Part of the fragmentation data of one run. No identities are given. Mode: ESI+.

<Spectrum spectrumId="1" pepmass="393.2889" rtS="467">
<mz>101.0605 173.1001 245.1286 309.1965 326.9832 390.9703 393.2932</mz>
<y>102 153 27 102 61 132 1000</y>
</Spectrum>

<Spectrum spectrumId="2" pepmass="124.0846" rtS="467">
<mz>107.0553 124.0858</mz>
<y>73 1000</y>
</Spectrum>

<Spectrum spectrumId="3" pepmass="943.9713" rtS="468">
<mz>117.0902 165.1614 175.1127 221.1412 337.1028 437.8262 578.1195 692.9332 906.4889 941.9875</mz>
<y>879 719 869 1000 832 804 701 879 729 991</y>
</Spectrum>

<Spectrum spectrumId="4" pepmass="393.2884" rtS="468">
<mz>189.0002 199.0606 213.1504 331.1852 352.2623 354.3479 357.9182 358.8441</mz>
<y>495 1000 816 515 330 340 505 719</y>
</Spectrum>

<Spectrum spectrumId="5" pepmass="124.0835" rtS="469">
<mz>107.0672 124.0852</mz>
<y>106 1000</y>
</Spectrum>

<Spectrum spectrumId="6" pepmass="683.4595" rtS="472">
<mz>206.1766 218.9680 309.2840 469.3617 476.2962 662.9481 664.0994 664.4597 681.7314 683.4696</mz>
<y>90 90 119 116 88 99 89 86 115 1000</y>
</Spectrum>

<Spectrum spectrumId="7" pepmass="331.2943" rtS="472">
<mz>75.0256 95.0824 147.0825 198.0934 231.0065 272.8394 275.8807 281.2196 313.2820 314.3065</mz>
<y>632 770 506 851 1000 954 609 667 862 816</y>
</Spectrum>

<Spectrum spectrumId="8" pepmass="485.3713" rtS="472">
<mz>163.1096 211.9776 226.9491 239.2551 290.2090 333.9638 343.8443 375.3524 400.7893 461.9978</mz>
<y>721 153 831 593 492 203 1000 195 593 915</y>
</Spectrum>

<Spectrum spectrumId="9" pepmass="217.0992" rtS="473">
<mz>199.1276 205.1270 217.1028</mz>
<y>65 126 1000</y>
</Spectrum>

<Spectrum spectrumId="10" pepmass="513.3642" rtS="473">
<mz>135.1183 268.1480 286.2050 334.8113 336.7390 364.8161 379.1247 437.2350 487.7065 511.3570</mz>
<y>971 757 913 447 1000 388 515 699 835 524</y>
</Spectrum>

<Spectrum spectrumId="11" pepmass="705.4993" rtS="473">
<mz>241.2063 323.2945 337.3036 344.7851 411.0829 434.2713 456.2362 572.3666 649.1677 703.4966</mz>
<y>402 448 368 347 339 368 561 280 356 1000</y>
</Spectrum>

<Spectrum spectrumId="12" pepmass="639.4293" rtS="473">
<mz>105.0729 177.1097 251.2205 255.2256 298.2830 311.2888 347.2155 416.2499 469.3748 600.8796</mz>
<y>481 575 625 600 600 1000 519 731 575 469</y>
</Spectrum>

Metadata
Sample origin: Homo sapiens
Mass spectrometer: maXis
Sample: material: facial skin swab; extract: ethanol-water 1:1; clinical group: healthy; method: C18 reverse phase, ESI positive, maXis
Study: Shiseido skin samples
